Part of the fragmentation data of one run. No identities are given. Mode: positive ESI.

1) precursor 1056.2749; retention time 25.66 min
-----
- 73.048; 13
- 147.062; 4
- 148.064; 22
- 208.029; 11
- 223.065; 24
- 266.997; 9
- 281.049; 39
- 283.053; 16
- 297.084; 5
- 341.017; 41
- 342.010; 7
- 343.007; 7
- 344.014; 3
- 355.069; 100
- 356.068; 31
- 357.065; 30
- 359.062; 9
- 371.101; 47
- 372.102; 11
- 373.091; 5
- 416.028; 12
- 429.087; 39
- 430.088; 11
- 431.089; 21
- 445.121; 10
- 447.117; 3
- 505.098; 9
-----

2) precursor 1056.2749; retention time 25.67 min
-----
- 73.045; 19
- 147.065; 12
- 223.062; 10
- 267.002; 4
- 281.049; 36
- 282.048; 12
- 341.020; 26
- 342.021; 5
- 344.015; 7
- 355.068; 100
- 356.071; 16
- 356.826; 2
- 357.066; 21
- 371.099; 40
- 372.093; 13
- 388.319; 11
- 415.045; 5
- 417.039; 6
- 429.083; 17
- 429.115; 3
- 445.116; 11
- 446.124; 10
- 489.044; 7
- 726.574; 4
- 765.944; 6
-----

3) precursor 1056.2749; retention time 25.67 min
-----
- 73.047; 100
- 74.049; 7
- 147.064; 42
- 148.062; 8
- 207.033; 2
- 224.062; 12
- 256.128; 6
- 266.995; 27
- 267.202; 3
- 267.997; 7
- 268.982; 3
- 281.050; 49
- 282.054; 8
- 315.138; 10
- 324.983; 10
- 341.017; 39
- 342.016; 4
- 343.014; 8
- 355.068; 16
- 356.066; 19
- 357.068; 20
- 358.062; 8
- 371.100; 2
- 415.030; 11
-----

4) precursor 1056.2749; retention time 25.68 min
-----
- 147.064; 28
- 223.079; 8
- 266.997; 14
- 267.315; 4
- 281.052; 42
- 282.897; 6
- 283.045; 13
- 341.021; 17
- 342.016; 3
- 343.010; 15
- 355.070; 100
- 356.070; 95
- 356.128; 7
- 357.065; 28
- 357.155; 6
- 358.066; 7
- 371.100; 60
- 372.101; 9
- 415.024; 10
- 429.093; 37
- 430.084; 25
- 431.083; 4
- 446.120; 39
- 490.066; 3
- 506.120; 6
- 614.393; 6
- 946.862; 8
- 1048.080; 12
-----

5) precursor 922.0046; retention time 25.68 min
-----
- 229.918; 6
- 277.919; 8
- 311.092; 14
- 656.794; 3
- 717.005; 7
- 817.161; 6
- 853.457; 10
- 922.012; 100
-----

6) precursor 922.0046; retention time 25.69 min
-----
- 90.975; 18
- 113.061; 31
- 237.081; 44
- 238.077; 6
- 321.033; 6
- 575.502; 5
- 594.116; 3
- 658.145; 5
- 677.941; 9
- 677.968; 6
- 789.991; 20
- 922.005; 100
-----

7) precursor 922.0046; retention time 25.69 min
-----
- 73.046; 40
- 175.985; 22
- 210.921; 25
- 235.977; 13
- 237.077; 40
- 237.960; 7
- 282.053; 28
- 309.974; 22
- 342.919; 65
- 355.069; 17
- 411.935; 10
- 544.989; 3
- 657.976; 7
- 658.769; 3
- 658.948; 3
- 677.970; 73
- 789.974; 8
- 792.068; 5
- 922.005; 100
-----

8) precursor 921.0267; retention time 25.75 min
-----
- 89.058; 50
- 237.076; 58
- 355.069; 88
- 677.958; 42
- 876.486; 100
-----

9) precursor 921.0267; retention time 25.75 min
-----
- 73.065; 22
- 133.087; 33
- 237.081; 100
- 692.577; 35
- 702.848; 18
-----

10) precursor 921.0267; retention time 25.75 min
-----
- 72.080; 55
- 85.100; 43
- 85.112; 11
- 229.929; 9
- 237.077; 48
- 238.953; 12
- 319.937; 52
- 325.908; 41
- 454.934; 22
- 565.955; 12
- 566.964; 10
- 655.966; 18
- 657.967; 6
- 677.972; 32
- 678.969; 16
- 789.983; 100
- 790.981; 8
-----

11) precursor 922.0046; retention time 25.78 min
-----
- 206.050; 3
- 239.071; 8
- 264.917; 8
- 356.072; 14
- 442.770; 4
- 557.564; 8
- 677.976; 5
- 726.799; 4
- 789.985; 2
- 790.024; 5
- 922.006; 100
-----

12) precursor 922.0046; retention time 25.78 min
-----
- 73.065; 19
- 228.906; 26
- 229.923; 17
- 237.081; 14
- 238.079; 20
- 278.991; 11
- 281.051; 13
- 321.927; 21
- 338.760; 4
- 362.033; 5
- 390.879; 8
- 548.947; 7
- 551.259; 21
- 565.962; 40
- 635.987; 2
- 655.977; 16
- 677.977; 56
- 678.973; 14
- 725.994; 9
- 789.976; 37
- 790.033; 2
- 791.010; 1
- 791.333; 7
- 922.008; 100
-----

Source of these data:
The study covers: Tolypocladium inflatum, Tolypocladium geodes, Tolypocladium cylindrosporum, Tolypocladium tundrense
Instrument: 6545 Q-TOF LC/MS
Preparation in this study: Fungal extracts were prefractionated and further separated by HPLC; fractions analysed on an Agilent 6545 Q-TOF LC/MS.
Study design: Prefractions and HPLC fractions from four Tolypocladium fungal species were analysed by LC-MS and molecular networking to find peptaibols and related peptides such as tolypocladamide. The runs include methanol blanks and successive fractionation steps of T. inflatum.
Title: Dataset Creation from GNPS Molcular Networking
